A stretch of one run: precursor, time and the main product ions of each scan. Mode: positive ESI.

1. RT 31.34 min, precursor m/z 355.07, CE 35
• 129.09 → 3
• 199.18 → 1
• 227.06 → 8
• 267.02 → 100
• 269.01 → 2
• 284.91 → 18
• 336.12 → 2
• 337.16 → 8
• 338.45 → 2
• 339.19 → 3

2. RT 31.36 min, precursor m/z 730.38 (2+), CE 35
• 584.45 → 39
• 632.50 → 37
• 645.63 → 48
• 655.05 → 100
• 712.39 → 55
• 713.35 → 42
• 876.53 → 58
• 975.60 → 46
• 1046.62 → 37
• 1161.72 → 53

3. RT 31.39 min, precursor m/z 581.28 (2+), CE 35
• 286.17 → 15
• 390.36 → 20
• 488.28 → 38
• 562.99 → 44
• 572.76 → 20
• 747.54 → 45
• 772.34 → 18
• 876.47 → 100
• 940.43 → 22
• 975.72 → 24

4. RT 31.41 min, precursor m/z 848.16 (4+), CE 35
• 745.57 → 13
• 778.02 → 10
• 782.30 → 10
• 829.70 → 16
• 830.67 → 10
• 943.25 → 54
• 954.72 → 10
• 976.95 → 86
• 1009.97 → 85
• 1042.91 → 100

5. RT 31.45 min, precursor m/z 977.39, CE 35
• 502.24 → 16
• 520.30 → 39
• 586.22 → 24
• 667.43 → 56
• 697.37 → 14
• 698.35 → 12
• 715.45 → 75
• 830.38 → 100
• 955.43 → 11
• 959.43 → 52

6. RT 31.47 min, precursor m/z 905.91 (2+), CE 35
• 447.28 → 11
• 706.53 → 32
• 792.57 → 12
• 793.49 → 100
• 887.45 → 66
• 888.34 → 68
• 1000.51 → 40
• 1018.55 → 19
• 1019.66 → 13
• 1087.39 → 14

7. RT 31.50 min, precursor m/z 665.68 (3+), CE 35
• 528.49 → 12
• 608.21 → 14
• 647.21 → 17
• 648.18 → 14
• 655.56 → 7
• 712.15 → 100
• 783.53 → 8
• 791.24 → 24
• 792.10 → 46
• 877.01 → 9

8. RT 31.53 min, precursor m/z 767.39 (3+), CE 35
• 615.04 → 6
• 694.33 → 11
• 700.31 → 7
• 728.22 → 100
• 828.37 → 13
• 846.38 → 15
• 906.38 → 6
• 963.87 → 12
• 999.44 → 7
• 1049.96 → 21

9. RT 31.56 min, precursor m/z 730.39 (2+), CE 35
• 584.45 → 64
• 645.70 → 91
• 655.08 → 71
• 711.92 → 72
• 712.60 → 49
• 713.42 → 48
• 876.54 → 100
• 975.62 → 61
• 1046.70 → 65
• 1161.69 → 74

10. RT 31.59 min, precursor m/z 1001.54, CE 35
• 501.45 → 14
• 614.32 → 25
• 671.39 → 28
• 742.54 → 14
• 756.42 → 19
• 766.50 → 27
• 784.44 → 100
• 837.55 → 19
• 855.46 → 76
• 983.66 → 16

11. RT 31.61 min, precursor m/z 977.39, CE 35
• 502.24 → 18
• 520.22 → 35
• 586.27 → 22
• 667.41 → 55
• 697.58 → 13
• 715.29 → 70
• 830.34 → 100
• 958.63 → 14
• 959.45 → 44
• 960.40 → 14

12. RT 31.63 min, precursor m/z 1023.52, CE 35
• 679.60 → 8
• 778.65 → 8
• 849.62 → 42
• 877.54 → 25
• 895.57 → 52
• 914.67 → 13
• 932.69 → 20
• 978.64 → 50
• 988.64 → 6
• 1006.57 → 100

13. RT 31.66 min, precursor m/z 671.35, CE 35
• 456.34 → 15
• 555.50 → 30
• 558.39 → 31
• 562.37 → 24
• 626.27 → 20
• 643.55 → 51
• 652.88 → 46
• 653.55 → 100
• 654.39 → 13
• 661.70 → 34

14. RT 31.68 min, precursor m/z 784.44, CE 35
• 614.31 → 16
• 624.42 → 14
• 653.38 → 16
• 670.86 → 14
• 671.51 → 55
• 675.46 → 33
• 739.47 → 27
• 756.50 → 69
• 765.90 → 28
• 766.56 → 100

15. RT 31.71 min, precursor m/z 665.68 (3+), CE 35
• 367.32 → 4
• 395.23 → 5
• 528.55 → 11
• 555.21 → 3
• 585.17 → 3
• 712.21 → 51
• 783.44 → 4
• 792.27 → 100
• 877.07 → 10
• 877.72 → 7

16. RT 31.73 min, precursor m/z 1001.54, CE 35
• 501.34 → 16
• 614.35 → 25
• 671.36 → 29
• 742.53 → 14
• 756.51 → 17
• 766.51 → 27
• 784.51 → 100
• 837.57 → 19
• 855.43 → 77
• 983.64 → 20

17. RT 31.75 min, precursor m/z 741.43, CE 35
• 453.48 → 6
• 471.39 → 7
• 567.51 → 9
• 584.45 → 7
• 664.51 → 10
• 681.48 → 18
• 706.59 → 11
• 707.50 → 21
• 723.80 → 47
• 724.58 → 100

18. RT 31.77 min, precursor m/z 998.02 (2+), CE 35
• 741.60 → 100
• 742.61 → 22
• 854.67 → 29
• 953.61 → 16
• 980.92 → 32
• 1024.70 → 23
• 1095.80 → 37
• 1123.48 → 14
• 1210.81 → 18
• 1422.95 → 21

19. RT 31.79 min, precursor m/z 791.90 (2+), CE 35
• 548.59 → 12
• 606.11 → 12
• 663.65 → 16
• 712.35 → 13
• 741.58 → 100
• 742.65 → 15
• 774.32 → 14
• 854.65 → 39
• 953.73 → 18
• 1095.77 → 12

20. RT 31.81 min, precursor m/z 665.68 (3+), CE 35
• 367.22 → 8
• 395.16 → 8
• 528.52 → 18
• 585.16 → 5
• 654.02 → 5
• 712.24 → 76
• 783.71 → 6
• 792.01 → 100
• 792.62 → 57
• 877.33 → 26

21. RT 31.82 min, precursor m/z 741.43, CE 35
• 453.47 → 7
• 514.43 → 6
• 567.52 → 8
• 584.44 → 7
• 664.52 → 10
• 681.51 → 17
• 706.72 → 13
• 707.58 → 16
• 723.74 → 40
• 724.55 → 100

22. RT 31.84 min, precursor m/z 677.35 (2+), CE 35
• 517.73 → 24
• 563.88 → 60
• 575.50 → 100
• 579.33 → 35
• 609.99 → 33
• 618.98 → 50
• 668.46 → 29
• 921.54 → 39
• 989.58 → 26
• 1034.68 → 42

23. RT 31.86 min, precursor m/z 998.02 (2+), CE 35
• 741.61 → 100
• 742.62 → 22
• 792.29 → 17
• 854.67 → 28
• 953.57 → 16
• 980.65 → 32
• 1024.57 → 19
• 1095.79 → 34
• 1210.83 → 18
• 1422.93 → 22

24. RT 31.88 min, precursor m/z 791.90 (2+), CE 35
• 548.63 → 14
• 663.63 → 18
• 712.22 → 14
• 741.54 → 100
• 742.60 → 17
• 775.11 → 17
• 854.62 → 42
• 953.76 → 20
• 1024.74 → 16
• 1095.83 → 15

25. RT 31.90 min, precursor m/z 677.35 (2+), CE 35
• 563.95 → 75
• 575.49 → 100
• 579.38 → 30
• 609.93 → 37
• 618.93 → 50
• 668.48 → 30
• 874.56 → 24
• 921.62 → 38
• 989.57 → 34
• 1034.67 → 48

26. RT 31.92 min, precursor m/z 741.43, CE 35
• 386.20 → 6
• 453.36 → 7
• 567.35 → 11
• 584.46 → 6
• 664.56 → 11
• 681.46 → 17
• 706.59 → 10
• 707.56 → 21
• 723.77 → 49
• 724.59 → 100

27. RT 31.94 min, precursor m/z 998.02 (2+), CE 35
• 741.61 → 100
• 742.63 → 21
• 792.20 → 20
• 854.69 → 29
• 953.59 → 13
• 980.97 → 28
• 1095.78 → 33
• 1096.83 → 12
• 1210.88 → 18
• 1422.90 → 19

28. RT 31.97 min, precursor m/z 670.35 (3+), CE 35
• 395.16 → 5
• 533.02 → 11
• 555.58 → 9
• 589.80 → 5
• 652.31 → 6
• 653.16 → 5
• 712.09 → 48
• 799.07 → 100
• 855.62 → 5
• 884.06 → 14

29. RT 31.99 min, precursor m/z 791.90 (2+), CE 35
• 663.47 → 13
• 741.50 → 100
• 742.55 → 17
• 773.82 → 14
• 774.75 → 24
• 783.30 → 13
• 854.65 → 43
• 953.79 → 17
• 1024.70 → 13
• 1095.84 → 13

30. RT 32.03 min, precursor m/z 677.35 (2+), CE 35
• 563.96 → 66
• 575.48 → 100
• 579.29 → 38
• 610.00 → 37
• 619.00 → 56
• 659.73 → 24
• 668.44 → 29
• 921.61 → 40
• 989.62 → 32
• 1034.72 → 43

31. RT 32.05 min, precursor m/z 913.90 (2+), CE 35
• 722.45 → 28
• 791.52 → 15
• 809.54 → 100
• 887.35 → 29
• 895.95 → 38
• 896.67 → 8
• 1000.50 → 40
• 1018.56 → 13
• 1035.75 → 10
• 1087.53 → 9

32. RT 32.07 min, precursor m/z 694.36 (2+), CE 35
• 348.17 → 5
• 376.14 → 11
• 506.95 → 5
• 560.41 → 6
• 593.95 → 6
• 671.43 → 6
• 676.53 → 9
• 802.59 → 9
• 1012.68 → 100
• 1154.72 → 4

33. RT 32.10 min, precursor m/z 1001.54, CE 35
• 501.24 → 15
• 614.38 → 20
• 671.48 → 22
• 742.44 → 17
• 756.38 → 19
• 766.51 → 27
• 784.41 → 100
• 837.62 → 21
• 855.57 → 65
• 983.53 → 22

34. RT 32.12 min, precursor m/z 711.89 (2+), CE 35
• 328.16 → 9
• 470.21 → 10
• 548.56 → 10
• 569.35 → 23
• 606.10 → 19
• 682.34 → 13
• 741.60 → 100
• 742.66 → 13
• 854.71 → 38
• 953.73 → 18

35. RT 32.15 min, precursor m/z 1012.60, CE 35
• 550.36 → 34
• 560.44 → 29
• 638.47 → 24
• 649.38 → 51
• 666.52 → 100
• 762.67 → 29
• 779.55 → 52
• 866.49 → 23
• 994.62 → 72
• 995.71 → 30

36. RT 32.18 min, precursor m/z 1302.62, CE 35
• 503.48 → 8
• 567.34 → 36
• 631.42 → 14
• 696.44 → 16
• 760.45 → 16
• 888.52 → 8
• 906.58 → 100
• 1019.60 → 7
• 1284.69 → 22
• 1285.82 → 14

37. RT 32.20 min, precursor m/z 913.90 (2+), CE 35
• 722.51 → 30
• 791.62 → 13
• 809.49 → 100
• 810.57 → 24
• 887.44 → 31
• 895.97 → 35
• 896.75 → 28
• 1000.46 → 38
• 1001.53 → 12
• 1018.48 → 19

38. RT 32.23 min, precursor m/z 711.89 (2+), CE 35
• 328.02 → 11
• 470.18 → 11
• 569.33 → 25
• 605.91 → 15
• 682.52 → 9
• 741.54 → 100
• 742.63 → 14
• 854.64 → 40
• 855.62 → 8
• 953.72 → 18

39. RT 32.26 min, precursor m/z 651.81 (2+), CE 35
• 526.66 → 31
• 529.13 → 36
• 561.44 → 37
• 605.83 → 29
• 606.62 → 28
• 633.12 → 100
• 633.97 → 68
• 634.69 → 35
• 635.56 → 69
• 642.15 → 59

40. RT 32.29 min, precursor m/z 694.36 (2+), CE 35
• 348.15 → 5
• 376.22 → 11
• 506.86 → 5
• 560.42 → 8
• 593.90 → 8
• 671.43 → 5
• 676.55 → 19
• 685.19 → 4
• 802.62 → 7
• 1012.68 → 100

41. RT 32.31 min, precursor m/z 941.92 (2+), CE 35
• 662.40 → 40
• 749.50 → 100
• 862.50 → 28
• 924.34 → 41
• 1116.59 → 51
• 1134.51 → 40
• 1135.70 → 35
• 1422.78 → 53
• 1464.68 → 42
• 1493.75 → 28

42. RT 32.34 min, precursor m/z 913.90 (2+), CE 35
• 722.45 → 31
• 791.59 → 16
• 809.51 → 100
• 810.59 → 27
• 887.41 → 33
• 896.00 → 27
• 896.68 → 32
• 1000.53 → 42
• 1001.59 → 14
• 1018.60 → 14

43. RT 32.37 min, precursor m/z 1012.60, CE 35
• 453.25 → 37
• 550.38 → 31
• 560.47 → 33
• 649.41 → 59
• 666.48 → 100
• 762.60 → 31
• 779.64 → 43
• 993.62 → 40
• 994.56 → 90
• 995.67 → 36

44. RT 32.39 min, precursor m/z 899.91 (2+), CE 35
• 694.48 → 38
• 763.56 → 34
• 781.51 → 100
• 876.53 → 19
• 881.89 → 100
• 882.69 → 21
• 887.33 → 22
• 1000.40 → 67
• 1018.53 → 21
• 1087.42 → 16

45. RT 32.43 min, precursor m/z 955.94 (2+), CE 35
• 447.37 → 24
• 690.54 → 48
• 777.53 → 100
• 778.52 → 23
• 890.59 → 32
• 938.40 → 35
• 1116.61 → 35
• 1134.58 → 27
• 1163.76 → 27
• 1450.83 → 30

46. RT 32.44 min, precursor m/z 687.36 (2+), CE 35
• 234.25 → 5
• 362.03 → 10
• 506.94 → 10
• 560.46 → 9
• 587.00 → 7
• 667.45 → 8
• 669.54 → 13
• 802.63 → 12
• 1012.68 → 100
• 1140.65 → 6

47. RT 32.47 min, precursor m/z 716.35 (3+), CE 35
• 579.23 → 15
• 635.74 → 34
• 652.34 → 51
• 697.85 → 13
• 698.52 → 31
• 699.38 → 13
• 704.60 → 18
• 707.21 → 27
• 859.49 → 16
• 868.13 → 100

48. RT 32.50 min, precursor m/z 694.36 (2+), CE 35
• 348.30 → 5
• 376.26 → 10
• 560.62 → 6
• 594.06 → 6
• 671.60 → 7
• 675.81 → 13
• 676.62 → 26
• 685.19 → 10
• 802.63 → 8
• 1012.73 → 100

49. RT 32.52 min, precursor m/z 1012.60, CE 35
• 453.41 → 23
• 550.28 → 34
• 560.44 → 22
• 638.47 → 23
• 649.56 → 45
• 666.44 → 100
• 762.55 → 28
• 779.54 → 47
• 994.59 → 60
• 995.63 → 22

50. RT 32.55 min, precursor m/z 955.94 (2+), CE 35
• 447.35 → 26
• 690.48 → 50
• 777.50 → 100
• 890.54 → 32
• 938.40 → 27
• 1003.55 → 24
• 1116.54 → 35
• 1134.57 → 28
• 1163.72 → 25
• 1450.88 → 32

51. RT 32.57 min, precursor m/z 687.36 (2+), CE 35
• 362.32 → 9
• 507.02 → 8
• 560.44 → 7
• 572.32 → 5
• 586.87 → 8
• 667.36 → 7
• 669.57 → 10
• 802.54 → 12
• 1012.71 → 100
• 1140.60 → 7

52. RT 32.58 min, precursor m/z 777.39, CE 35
• 447.45 → 29
• 586.38 → 15
• 633.49 → 39
• 715.43 → 23
• 733.62 → 16
• 741.44 → 23
• 742.58 → 23
• 759.01 → 31
• 759.67 → 100
• 760.59 → 77

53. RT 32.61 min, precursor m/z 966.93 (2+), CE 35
• 770.40 → 38
• 799.56 → 40
• 843.81 → 51
• 912.80 → 46
• 921.68 → 84
• 936.30 → 74
• 945.36 → 87
• 949.04 → 44
• 949.72 → 100
• 1472.81 → 47

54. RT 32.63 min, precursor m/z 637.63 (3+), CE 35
• 577.24 → 40
• 602.59 → 42
• 619.10 → 100
• 619.97 → 69
• 620.60 → 78
• 622.11 → 40
• 628.18 → 69
• 628.96 → 44
• 745.51 → 39
• 838.29 → 85

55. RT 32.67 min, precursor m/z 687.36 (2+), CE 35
• 362.20 → 11
• 506.98 → 9
• 560.39 → 8
• 587.02 → 9
• 667.48 → 7
• 669.48 → 11
• 802.53 → 12
• 1012.69 → 100
• 1013.79 → 7
• 1140.65 → 6

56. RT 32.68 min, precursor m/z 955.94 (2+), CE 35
• 447.35 → 27
• 690.53 → 51
• 777.56 → 100
• 890.61 → 41
• 938.65 → 25
• 1003.59 → 28
• 1116.56 → 39
• 1134.52 → 33
• 1163.70 → 28
• 1450.85 → 33

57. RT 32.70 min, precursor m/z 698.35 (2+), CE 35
• 626.47 → 18
• 666.02 → 18
• 680.79 → 47
• 689.64 → 39
• 836.43 → 22
• 1034.76 → 55
• 1049.67 → 32
• 1162.65 → 100
• 1163.82 → 17
• 1249.74 → 23

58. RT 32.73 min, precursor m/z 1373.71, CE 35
• 1009.53 → 25
• 1010.52 → 40
• 1012.72 → 49
• 1027.54 → 30
• 1122.62 → 28
• 1123.59 → 27
• 1140.59 → 38
• 1229.70 → 28
• 1355.83 → 100
• 1356.85 → 44

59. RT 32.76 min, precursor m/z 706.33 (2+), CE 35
• 519.46 → 16
• 590.00 → 41
• 633.56 → 31
• 642.59 → 73
• 660.85 → 15
• 674.04 → 26
• 679.86 → 29
• 688.74 → 78
• 691.41 → 18
• 697.63 → 100

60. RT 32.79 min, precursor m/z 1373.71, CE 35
• 1009.67 → 27
• 1010.58 → 46
• 1012.76 → 59
• 1027.54 → 38
• 1122.65 → 34
• 1123.69 → 28
• 1140.62 → 44
• 1229.72 → 37
• 1355.78 → 100
• 1356.78 → 51

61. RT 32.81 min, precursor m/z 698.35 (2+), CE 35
• 666.14 → 23
• 672.03 → 19
• 680.82 → 52
• 689.65 → 49
• 836.45 → 23
• 1034.74 → 64
• 1049.62 → 43
• 1162.69 → 100
• 1163.70 → 31
• 1249.72 → 24

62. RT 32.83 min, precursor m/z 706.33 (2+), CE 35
• 533.42 → 32
• 589.83 → 34
• 633.63 → 54
• 642.54 → 100
• 680.14 → 49
• 688.41 → 40
• 689.11 → 80
• 691.73 → 28
• 697.39 → 79
• 698.05 → 35

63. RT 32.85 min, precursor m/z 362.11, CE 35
• 201.10 → 7
• 218.09 → 10
• 219.08 → 34
• 253.02 → 9
• 271.08 → 35
• 316.03 → 8
• 327.14 → 9
• 334.10 → 30
• 344.08 → 100
• 345.12 → 18

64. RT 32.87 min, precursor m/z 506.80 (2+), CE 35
• 183.11 → 14
• 211.04 → 15
• 234.18 → 6
• 498.12 → 6
• 560.44 → 10
• 666.39 → 5
• 689.50 → 26
• 802.61 → 100
• 803.68 → 23
• 915.63 → 14

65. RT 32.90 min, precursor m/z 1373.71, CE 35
• 560.39 → 31
• 1009.55 → 35
• 1010.58 → 46
• 1012.67 → 63
• 1027.58 → 39
• 1122.67 → 33
• 1140.65 → 39
• 1229.77 → 38
• 1355.80 → 100
• 1356.78 → 55

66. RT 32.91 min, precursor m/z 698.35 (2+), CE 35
• 666.08 → 22
• 680.49 → 27
• 681.15 → 32
• 689.61 → 41
• 1034.82 → 52
• 1035.81 → 20
• 1049.54 → 36
• 1162.63 → 100
• 1163.68 → 31
• 1249.76 → 21

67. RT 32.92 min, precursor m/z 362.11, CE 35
• 179.02 → 6
• 218.07 → 9
• 219.12 → 37
• 253.00 → 7
• 271.07 → 35
• 316.15 → 6
• 327.13 → 10
• 334.07 → 26
• 344.17 → 100
• 345.27 → 17

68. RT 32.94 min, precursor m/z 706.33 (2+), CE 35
• 589.84 → 35
• 624.62 → 31
• 633.39 → 41
• 642.40 → 77
• 674.04 → 33
• 680.00 → 49
• 688.44 → 52
• 689.10 → 53
• 697.43 → 100
• 698.16 → 26

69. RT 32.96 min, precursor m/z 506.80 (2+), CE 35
• 183.23 → 15
• 211.09 → 16
• 234.17 → 6
• 498.13 → 4
• 560.44 → 10
• 666.50 → 5
• 689.47 → 24
• 802.53 → 100
• 803.59 → 16
• 915.58 → 14

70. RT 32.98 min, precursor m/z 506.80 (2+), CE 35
• 183.12 → 14
• 211.09 → 16
• 234.13 → 6
• 498.17 → 6
• 560.50 → 9
• 666.49 → 6
• 689.46 → 25
• 802.54 → 100
• 803.58 → 18
• 915.56 → 14

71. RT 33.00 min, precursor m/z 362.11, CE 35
• 179.15 → 7
• 201.03 → 7
• 218.04 → 10
• 219.19 → 41
• 253.08 → 8
• 271.05 → 36
• 327.14 → 9
• 334.08 → 29
• 344.12 → 100
• 345.16 → 19

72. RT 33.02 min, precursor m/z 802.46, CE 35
• 347.30 → 44
• 357.16 → 38
• 428.34 → 53
• 456.24 → 100
• 524.46 → 37
• 552.29 → 42
• 560.43 → 89
• 569.38 → 69
• 741.55 → 73
• 784.56 → 58

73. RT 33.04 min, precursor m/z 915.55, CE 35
• 524.34 → 53
• 552.31 → 89
• 560.40 → 57
• 569.32 → 100
• 665.30 → 67
• 682.45 → 59
• 809.51 → 91
• 810.59 → 74
• 896.79 → 78
• 897.69 → 92

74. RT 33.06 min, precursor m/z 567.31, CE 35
• 211.06 → 5
• 324.18 → 5
• 357.27 → 11
• 407.28 → 5
• 435.21 → 6
• 437.11 → 4
• 453.36 → 7
• 532.36 → 4
• 548.78 → 5
• 550.30 → 100

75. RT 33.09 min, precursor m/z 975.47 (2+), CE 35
• 542.37 → 43
• 813.52 → 39
• 919.60 → 34
• 944.52 → 26
• 957.65 → 26
• 1006.66 → 79
• 1119.74 → 100
• 1120.78 → 42
• 1218.77 → 36
• 1550.91 → 31

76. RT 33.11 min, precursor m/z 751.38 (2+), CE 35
• 551.42 → 16
• 636.97 → 13
• 665.52 → 83
• 706.37 → 17
• 724.36 → 15
• 778.55 → 58
• 837.53 → 18
• 948.64 → 100
• 1059.75 → 18
• 1076.63 → 32

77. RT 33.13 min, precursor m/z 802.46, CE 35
• 347.29 → 47
• 357.17 → 41
• 428.44 → 47
• 456.32 → 100
• 524.33 → 45
• 552.34 → 43
• 560.47 → 82
• 569.42 → 62
• 741.63 → 37
• 784.58 → 75

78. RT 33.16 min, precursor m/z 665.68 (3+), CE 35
• 258.23 → 13
• 262.18 → 8
• 275.19 → 14
• 386.31 → 14
• 391.28 → 16
• 607.74 → 8
• 645.29 → 10
• 647.23 → 23
• 648.33 → 100
• 649.16 → 10

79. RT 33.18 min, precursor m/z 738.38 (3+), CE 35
• 662.20 → 17
• 681.22 → 16
• 689.12 → 17
• 705.47 → 24
• 720.05 → 40
• 720.89 → 32
• 729.29 → 38
• 830.50 → 100
• 885.99 → 18
• 894.67 → 36

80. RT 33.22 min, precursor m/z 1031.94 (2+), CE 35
• 690.44 → 38
• 777.55 → 100
• 778.58 → 22
• 890.65 → 26
• 1014.92 → 23
• 1163.81 → 20
• 1268.58 → 30
• 1286.57 → 23
• 1450.81 → 38
• 1521.88 → 21

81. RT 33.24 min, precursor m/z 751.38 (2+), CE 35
• 551.35 → 20
• 665.46 → 89
• 706.52 → 18
• 724.44 → 19
• 733.39 → 20
• 778.54 → 53
• 891.63 → 16
• 948.62 → 100
• 1059.63 → 21
• 1076.70 → 28

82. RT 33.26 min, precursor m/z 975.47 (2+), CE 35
• 542.32 → 28
• 813.49 → 31
• 944.76 → 27
• 953.27 → 48
• 957.75 → 43
• 1006.58 → 70
• 1119.62 → 100
• 1218.70 → 31
• 1376.81 → 26
• 1550.95 → 43

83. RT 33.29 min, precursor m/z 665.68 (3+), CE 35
• 550.44 → 12
• 552.35 → 9
• 638.54 → 11
• 647.53 → 27
• 648.41 → 50
• 649.44 → 29
• 656.52 → 9
• 712.11 → 46
• 792.17 → 100
• 877.08 → 20

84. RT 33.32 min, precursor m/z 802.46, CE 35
• 347.35 → 42
• 357.20 → 34
• 428.25 → 52
• 456.16 → 87
• 524.41 → 37
• 525.42 → 30
• 552.34 → 35
• 560.38 → 80
• 569.35 → 58
• 784.55 → 100

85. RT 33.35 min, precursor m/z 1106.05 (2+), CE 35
• 779.49 → 45
• 878.61 → 65
• 991.59 → 51
• 1091.70 → 100
• 1220.66 → 60
• 1333.83 → 90
• 1334.84 → 35
• 1432.85 → 61
• 1547.94 → 75
• 1548.94 → 51

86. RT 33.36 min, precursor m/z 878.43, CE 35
• 551.38 → 12
• 664.43 → 11
• 761.47 → 14
• 765.45 → 52
• 779.48 → 12
• 833.58 → 14
• 843.53 → 14
• 850.51 → 61
• 860.50 → 81
• 861.51 → 100

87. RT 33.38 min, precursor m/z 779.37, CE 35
• 480.38 → 20
• 534.36 → 11
• 551.43 → 29
• 664.41 → 36
• 666.53 → 38
• 734.48 → 15
• 744.56 → 17
• 751.52 → 35
• 761.52 → 69
• 762.58 → 100

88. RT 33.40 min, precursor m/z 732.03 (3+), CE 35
• 403.31 → 45
• 663.49 → 87
• 664.52 → 41
• 766.42 → 100
• 840.19 → 43
• 878.52 → 60
• 896.48 → 50
• 988.96 → 42
• 1024.56 → 46
• 1074.74 → 51

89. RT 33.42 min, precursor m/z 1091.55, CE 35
• 403.28 → 22
• 840.52 → 24
• 857.63 → 29
• 874.48 → 26
• 910.66 → 20
• 911.53 → 24
• 928.50 → 38
• 945.66 → 21
• 1073.58 → 27
• 1074.63 → 100

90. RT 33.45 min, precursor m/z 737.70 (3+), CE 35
• 403.35 → 56
• 663.47 → 46
• 710.93 → 54
• 726.52 → 52
• 766.72 → 43
• 791.52 → 51
• 878.56 → 42
• 905.33 → 85
• 997.84 → 50
• 1033.33 → 100

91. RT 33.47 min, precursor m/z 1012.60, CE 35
• 453.34 → 24
• 550.31 → 30
• 560.45 → 23
• 649.39 → 43
• 666.41 → 100
• 762.52 → 30
• 779.47 → 43
• 866.54 → 21
• 994.77 → 39
• 995.70 → 27

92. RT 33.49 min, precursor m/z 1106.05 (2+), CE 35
• 878.55 → 64
• 956.85 → 51
• 991.56 → 47
• 1088.94 → 48
• 1091.67 → 100
• 1220.73 → 58
• 1333.83 → 84
• 1432.80 → 65
• 1547.96 → 64
• 1548.93 → 49

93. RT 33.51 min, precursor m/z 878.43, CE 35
• 551.30 → 12
• 664.48 → 13
• 761.48 → 14
• 765.63 → 50
• 779.48 → 14
• 833.56 → 16
• 843.51 → 16
• 850.59 → 53
• 860.48 → 85
• 861.53 → 100

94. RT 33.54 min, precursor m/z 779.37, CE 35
• 480.35 → 19
• 551.30 → 27
• 664.36 → 31
• 666.41 → 29
• 734.48 → 16
• 744.52 → 16
• 751.39 → 38
• 760.62 → 35
• 761.48 → 75
• 762.44 → 100

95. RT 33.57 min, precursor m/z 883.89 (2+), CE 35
• 419.31 → 22
• 662.44 → 30
• 749.45 → 100
• 862.51 → 30
• 866.02 → 36
• 975.70 → 14
• 1000.50 → 46
• 1018.50 → 22
• 1330.61 → 25
• 1348.61 → 21

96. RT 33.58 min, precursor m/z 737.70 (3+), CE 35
• 403.29 → 51
• 663.52 → 46
• 710.91 → 63
• 726.26 → 54
• 766.66 → 62
• 791.53 → 39
• 896.78 → 49
• 905.25 → 80
• 962.32 → 36
• 1033.32 → 100

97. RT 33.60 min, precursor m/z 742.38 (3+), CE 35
• 417.29 → 61
• 530.42 → 56
• 677.56 → 92
• 711.11 → 100
• 731.36 → 72
• 766.70 → 76
• 775.26 → 48
• 805.55 → 75
• 878.59 → 54
• 1033.17 → 54

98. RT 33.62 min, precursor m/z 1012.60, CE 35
• 453.29 → 27
• 550.24 → 36
• 560.52 → 22
• 638.58 → 23
• 649.49 → 45
• 666.47 → 100
• 762.56 → 32
• 779.57 → 44
• 994.73 → 46
• 995.81 → 26

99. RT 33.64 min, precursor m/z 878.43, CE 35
• 551.24 → 12
• 664.42 → 11
• 761.44 → 15
• 765.52 → 53
• 779.37 → 13
• 833.50 → 17
• 843.50 → 18
• 850.51 → 64
• 860.55 → 87
• 861.50 → 100

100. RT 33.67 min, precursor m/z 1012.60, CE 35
• 453.33 → 27
• 550.25 → 35
• 560.42 → 26
• 638.52 → 21
• 649.41 → 45
• 666.43 → 100
• 762.70 → 24
• 779.49 → 49
• 994.66 → 47
• 995.65 → 27

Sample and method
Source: Homo sapiens
Instrument: Thermo LTQ XL
Preparation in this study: Sweat pooled, frozen, lyophilized; SDS-PAGE in 2 gels (175 ug peptides or 2 ug protein), slices excised, in-gel digested, reversed-phase nanoLC-MS/MS (Easy-Spray PepMap) on LTQ XL.
Material: sweat
Fraction: gel slice I
Method: gel loaded with 2ug_Protein
Treatment: exercise on treadmill
Sample: chromatography: Reversed phase; Easy-Spray PepMap 50µm x 150µm, 100Å, 2µm
Project: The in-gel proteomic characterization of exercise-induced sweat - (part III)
